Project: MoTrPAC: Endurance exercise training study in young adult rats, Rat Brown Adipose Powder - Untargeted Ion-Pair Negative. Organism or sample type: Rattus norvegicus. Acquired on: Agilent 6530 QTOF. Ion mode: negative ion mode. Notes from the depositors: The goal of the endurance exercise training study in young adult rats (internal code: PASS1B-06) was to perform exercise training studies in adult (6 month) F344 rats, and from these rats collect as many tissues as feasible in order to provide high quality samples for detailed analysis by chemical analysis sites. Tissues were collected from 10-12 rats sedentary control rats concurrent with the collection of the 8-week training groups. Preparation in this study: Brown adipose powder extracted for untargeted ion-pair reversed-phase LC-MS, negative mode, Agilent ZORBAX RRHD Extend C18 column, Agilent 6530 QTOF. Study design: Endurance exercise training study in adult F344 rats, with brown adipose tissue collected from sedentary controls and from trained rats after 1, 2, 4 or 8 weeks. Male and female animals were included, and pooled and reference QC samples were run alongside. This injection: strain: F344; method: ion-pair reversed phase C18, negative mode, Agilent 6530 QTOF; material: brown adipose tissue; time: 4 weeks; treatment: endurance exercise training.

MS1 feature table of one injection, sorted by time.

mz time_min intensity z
401.006 13.25 2.9e3 -
582.033 13.25 2.9e3 -
887.057 13.25 2.7e3 -
584.036 13.25 2.7e3 -
425.005 13.25 2.5e3 -
754.056 13.25 2.4e3 -
601.029 13.27 8.2e3 -
673.036 13.27 6.1e3 -
471.011 13.27 4.7e3 -
614.029 13.27 3.4e3 -
843.048 13.27 2.9e3 -
668.041 13.27 2.8e3 -
851.055 13.27 2.7e3 -
546.034 13.27 2.5e3 -
443.012 13.27 2.5e3 -
566.032 13.27 2.4e3 -
431.015 13.27 2.3e3 -
597.030 13.29 6.6e3 -
555.017 13.29 6.6e3 -
593.031 13.29 5.9e3 -
487.017 13.29 5.4e3 -
573.021 13.29 5.2e3 -
517.016 13.29 5.0e3 1
457.011 13.29 3.8e3 -
632.029 13.29 3.8e3 -
626.036 13.29 3.5e3 -
413.005 13.29 3.4e3 -
419.000 13.29 3.0e3 -
710.046 13.29 2.8e3 -
899.047 13.29 2.5e3 -
698.042 13.29 2.4e3 -
604.034 13.29 2.3e3 -
897.048 13.29 2.3e3 -
586.022 13.29 2.3e3 -
581.025 13.30 6.7e3 -
914.196 13.30 6.5e3 1
575.029 13.30 6.3e3 -
567.021 13.30 5.5e3 -
653.036 13.30 5.3e3 -
553.024 13.30 4.5e3 -
823.044 13.30 4.0e3 -
936.236 13.30 3.4e3 -
845.050 13.30 3.2e3 -
708.038 13.30 3.1e3 -
407.010 13.30 2.7e3 -
395.005 13.30 2.3e3 -
583.031 13.32 7.6e3 -
619.028 13.32 6.8e3 -
565.029 13.32 5.9e3 -
777.034 13.32 4.3e3 -
873.055 13.32 2.7e3 -
615.033 13.34 7.4e3 -
645.030 13.34 5.9e3 -
795.039 13.34 4.2e3 -
503.011 13.34 4.1e3 -
612.032 13.34 3.1e3 -
578.034 13.34 3.1e3 -
606.036 13.34 3.0e3 -
550.015 13.34 2.8e3 -
588.029 13.34 2.8e3 -
885.059 13.34 2.7e3 -
659.034 13.35 6.0e3 -
637.036 13.35 5.5e3 -
855.053 13.35 3.4e3 -
596.029 13.35 3.2e3 -
582.027 13.35 2.7e3 -
550.023 13.35 2.5e3 -
592.039 13.35 2.4e3 -
524.012 13.35 2.4e3 -
629.031 13.37 5.9e3 -
481.009 13.37 3.3e3 -
640.039 13.37 3.0e3 -
564.031 13.37 2.6e3 -
625.036 13.39 5.5e3 -
771.040 13.39 5.3e3 -
687.043 13.39 5.2e3 -
833.047 13.39 3.4e3 -
642.043 13.39 3.4e3 -
475.010 13.39 3.1e3 -
570.024 13.39 3.0e3 -
684.045 13.39 2.8e3 -
875.055 13.39 2.5e3 -
732.050 13.39 2.5e3 -
891.063 13.39 2.4e3 -
736.055 13.39 2.3e3 -
514.019 13.39 2.3e3 -
691.038 13.40 5.6e3 -
657.036 13.40 5.5e3 1
606.028 13.40 3.1e3 -
576.030 13.40 2.9e3 -
425.001 13.40 2.5e3 -
587.023 13.42 7.0e3 -
633.033 13.42 6.6e3 1
677.034 13.42 6.1e3 1
763.040 13.42 4.9e3 -
825.051 13.42 4.0e3 -
628.036 13.42 3.8e3 -
608.034 13.42 3.7e3 -
507.013 13.42 3.6e3 -
684.037 13.42 3.6e3 -
443.004 13.42 2.8e3 -
580.036 13.42 2.6e3 -
392.995 13.42 2.5e3 -
780.043 13.42 2.3e3 -
681.031 13.44 6.0e3 -
721.039 13.44 5.6e3 -
777.043 13.44 5.2e3 -
667.029 13.44 4.8e3 -
483.010 13.44 4.7e3 -
801.048 13.44 4.7e3 -
473.006 13.44 4.1e3 -
449.151 13.44 4.1e3 -
521.012 13.44 3.7e3 -
869.059 13.44 3.7e3 -
630.036 13.44 3.5e3 -
847.056 13.44 3.3e3 -
594.034 13.44 3.0e3 -
877.060 13.44 2.5e3 -
684.239 13.45 6.7e3 1
647.034 13.45 6.2e3 1
769.217 13.45 6.1e3 -
671.041 13.45 5.9e3 1
785.047 13.45 5.2e3 -
705.039 13.45 5.0e3 1
805.044 13.45 4.9e3 -
685.034 13.45 4.6e3 -
854.193 13.45 4.6e3 -
458.239 13.45 4.3e3 -
939.171 13.45 4.2e3 -
799.047 13.45 4.1e3 -
541.014 13.45 4.1e3 -
829.054 13.45 4.0e3 -
642.041 13.45 3.6e3 -
867.053 13.45 3.1e3 -
865.049 13.45 3.0e3 -
451.004 13.45 2.9e3 -
754.054 13.45 2.8e3 -
883.058 13.45 2.6e3 -
879.058 13.45 2.5e3 -
826.041 13.45 2.3e3 -
585.328 13.45 2.3e3 -
713.032 13.47 6.8e3 -
727.035 13.47 6.7e3 -
663.031 13.47 6.4e3 -
617.028 13.47 5.4e3 -
639.030 13.47 5.2e3 -
892.211 13.47 5.0e3 1
819.049 13.47 4.8e3 1
621.031 13.47 4.7e3 -
555.354 13.47 4.6e3 1
616.035 13.47 3.8e3 -
813.048 13.47 3.7e3 -
698.045 13.47 3.5e3 -
686.045 13.47 3.5e3 -
738.045 13.47 3.3e3 -
654.043 13.47 3.3e3 -
620.035 13.47 3.1e3 -
1024.149 13.47 2.7e3 -
479.008 13.47 2.6e3 -
695.033 13.49 6.1e3 -
739.041 13.49 5.8e3 -
729.039 13.49 5.8e3 -
749.044 13.49 5.2e3 -
763.042 13.49 4.7e3 1
809.045 13.49 4.7e3 -
843.057 13.49 3.7e3 -
861.056 13.49 3.5e3 -
525.014 13.49 3.4e3 -
841.050 13.49 3.3e3 -
469.010 13.49 3.3e3 -
610.034 13.49 2.9e3 -
604.027 13.49 2.8e3 -
778.042 13.49 2.5e3 -
901.056 13.49 2.3e3 -
316.921 13.50 9.2e3 -
665.037 13.50 6.7e3 -
683.035 13.50 6.4e3 -
637.022 13.50 6.3e3 -
715.037 13.50 6.1e3 -
773.044 13.50 6.1e3 1
725.037 13.50 6.0e3 -
661.036 13.50 5.9e3 -
719.041 13.50 5.8e3 1
701.039 13.50 5.7e3 -
791.045 13.50 5.5e3 -
649.024 13.50 5.4e3 1
625.026 13.50 5.3e3 -
755.043 13.50 5.3e3 1
769.045 13.50 5.0e3 -
793.048 13.50 4.8e3 -
797.048 13.50 4.5e3 1
795.047 13.50 4.4e3 -
811.050 13.50 4.2e3 -
509.012 13.50 4.1e3 -
682.036 13.50 3.7e3 -
602.024 13.50 3.7e3 -
598.032 13.50 3.5e3 -
652.038 13.50 3.3e3 -
688.041 13.50 3.0e3 -
859.057 13.50 2.9e3 -
584.027 13.50 2.9e3 -
624.035 13.50 2.8e3 -
419.002 13.50 2.6e3 -
897.066 13.50 2.5e3 1
679.038 13.52 6.2e3 1
751.041 13.52 6.1e3 1
697.039 13.52 5.9e3 -
743.040 13.52 5.7e3 1
689.037 13.52 5.3e3 -
717.039 13.52 5.2e3 1
815.050 13.52 4.2e3 1
664.033 13.52 4.0e3 -
823.053 13.52 3.9e3 -
835.048 13.52 3.9e3 -
851.055 13.52 3.6e3 -
845.061 13.52 3.1e3 -
766.060 13.52 3.0e3 -
638.036 13.52 2.9e3 -
800.058 13.52 2.6e3 -
618.023 13.52 2.6e3 -
668.034 13.52 2.6e3 -
386.990 13.52 2.3e3 -
889.071 13.52 2.3e3 -
631.027 13.54 5.9e3 -
771.049 13.54 5.7e3 -
703.041 13.54 5.4e3 1
731.037 13.54 5.4e3 1
765.043 13.54 5.3e3 -
783.050 13.54 5.0e3 1
803.046 13.54 4.9e3 -
807.047 13.54 4.8e3 1
827.047 13.54 4.3e3 1
575.022 13.54 4.3e3 -
646.035 13.54 3.8e3 -
634.258 13.54 3.8e3 -
549.279 13.54 3.5e3 -
719.235 13.54 3.3e3 -
475.003 13.54 3.3e3 -
467.008 13.54 3.2e3 -
580.028 13.54 2.9e3 -
804.211 13.54 2.8e3 -
875.069 13.54 2.6e3 1
881.065 13.54 2.6e3 1
862.060 13.54 2.2e3 -
675.037 13.55 6.2e3 1
759.039 13.55 6.1e3 1
723.039 13.55 6.0e3 1
733.039 13.55 6.0e3 1
671.030 13.55 5.3e3 -
767.046 13.55 4.6e3 1
821.049 13.55 4.3e3 -
561.018 13.55 3.9e3 1
837.051 13.55 3.6e3 -
849.054 13.55 3.5e3 -
696.039 13.55 3.5e3 -
730.048 13.55 3.4e3 -
666.041 13.55 3.3e3 -
722.047 13.55 3.3e3 -
863.057 13.55 3.0e3 1
436.997 13.55 2.7e3 -
606.032 13.55 2.6e3 -
590.024 13.55 2.4e3 -
431.004 13.55 2.3e3 -
655.020 13.57 6.3e3 -
707.037 13.57 5.8e3 1
745.036 13.57 5.8e3 1
757.041 13.57 5.6e3 -
737.043 13.57 5.5e3 -
799.052 13.57 4.2e3 -
553.016 13.57 4.1e3 -
614.030 13.57 3.6e3 -
656.046 13.57 3.6e3 -
644.038 13.57 3.5e3 -
740.047 13.57 3.5e3 -
662.040 13.57 3.4e3 -
714.042 13.57 3.1e3 -
750.051 13.57 3.0e3 -
853.059 13.57 2.9e3 1
802.048 13.57 2.8e3 -
871.067 13.57 2.7e3 -
416.276 13.57 2.6e3 -
636.042 13.57 2.5e3 -
814.052 13.57 2.5e3 -
885.069 13.57 2.5e3 -
820.065 13.57 2.3e3 -
687.028 13.59 6.1e3 -
532.112 13.59 5.7e3 -
699.039 13.59 5.0e3 -
781.046 13.59 4.5e3 1
591.017 13.59 3.9e3 1
831.053 13.59 3.9e3 -
833.057 13.59 3.8e3 -
839.051 13.59 3.7e3 1
692.045 13.59 3.4e3 -
872.037 13.59 3.2e3 -
776.049 13.59 3.0e3 -
732.048 13.59 3.0e3 -
772.054 13.59 2.9e3 -
867.063 13.59 2.8e3 -
824.057 13.59 2.8e3 -
818.058 13.59 2.4e3 -
510.130 13.60 8.3e3 -
693.038 13.60 6.6e3 1
669.032 13.60 6.2e3 1
741.040 13.60 6.1e3 1
787.046 13.60 6.1e3 1
701.029 13.60 6.0e3 -
716.043 13.60 3.4e3 -
780.054 13.60 3.4e3 -
754.050 13.60 3.3e3 -
857.054 13.60 3.1e3 -
489.003 13.60 2.9e3 -
664.355 13.60 2.8e3 -
788.060 13.62 2.9e3 -
668.039 13.62 2.9e3 -
527.009 13.62 2.7e3 -
445.199 13.64 6.3e3 -
473.268 13.64 4.5e3 -
726.042 13.64 3.6e3 -
786.060 13.64 3.5e3 -
778.049 13.64 3.0e3 -
519.007 13.64 2.5e3 -
996.741 13.65 9.8e3 -
711.037 13.65 6.3e3 1
779.046 13.65 5.3e3 -
758.049 13.65 4.0e3 -
783.059 13.65 3.9e3 -
593.019 13.65 3.9e3 -
728.041 13.65 3.9e3 -
822.052 13.65 2.8e3 -
782.048 13.65 2.7e3 -
871.059 13.65 2.3e3 -
651.031 13.67 6.5e3 -
661.026 13.67 5.4e3 -
665.025 13.67 5.0e3 1
719.029 13.67 4.9e3 -
690.045 13.67 3.5e3 -
700.042 13.67 3.2e3 -
430.293 13.67 3.1e3 -
770.050 13.67 3.0e3 -
802.058 13.67 2.6e3 -
834.055 13.67 2.5e3 -
810.054 13.67 2.3e3 -
584.020 13.67 2.3e3 -
836.056 13.67 2.3e3 -
362.159 13.69 7.9e3 -
643.024 13.69 4.1e3 -
359.185 13.69 3.9e3 -
815.057 13.69 3.4e3 -
702.040 13.69 3.4e3 -
507.005 13.69 3.0e3 -
804.055 13.69 2.8e3 -
792.052 13.69 2.7e3 -
855.055 13.69 2.7e3 -
531.008 13.69 2.7e3 -
616.025 13.69 2.6e3 -
660.038 13.69 2.6e3 -
812.045 13.69 2.5e3 -
1081.719 13.70 8.1e3 -
688.037 13.70 3.5e3 -
790.052 13.70 3.4e3 -
1123.001 13.70 3.2e3 -
541.008 13.70 3.0e3 -
796.050 13.70 3.0e3 -
718.053 13.70 3.0e3 -
794.052 13.70 2.9e3 -
557.009 13.70 2.7e3 -
646.029 13.70 2.7e3 -
830.059 13.70 2.3e3 -
656.831 13.72 1.2e4 -
795.049 13.72 3.2e3 -
487.001 13.72 2.4e3 -
500.252 13.72 2.3e3 -
764.043 13.74 2.7e3 -
537.343 13.75 9.1e3 1
868.064 13.75 5.1e3 -
627.023 13.75 3.2e3 1
1019.703 13.77 1.3e4 1
515.314 13.77 4.7e3 -
796.496 13.77 4.6e3 1
621.360 13.77 4.3e3 -
782.480 13.77 3.8e3 -
601.013 13.77 3.5e3 -
555.253 13.77 3.3e3 -
841.063 13.77 2.9e3 -
770.056 13.77 2.8e3 -
690.038 13.77 2.7e3 -
553.009 13.77 2.5e3 -
445.303 13.77 2.3e3 -
533.005 13.77 2.3e3 -
838.542 13.79 7.9e3 1
231.944 13.79 7.1e3 -
525.343 13.79 5.0e3 -
141.017 13.79 3.9e3 -
63.993 13.79 3.5e3 -
731.027 13.79 3.4e3 -
571.010 13.79 3.0e3 -
730.041 13.79 2.9e3 -
712.412 13.79 2.9e3 -
639.020 13.79 2.9e3 -
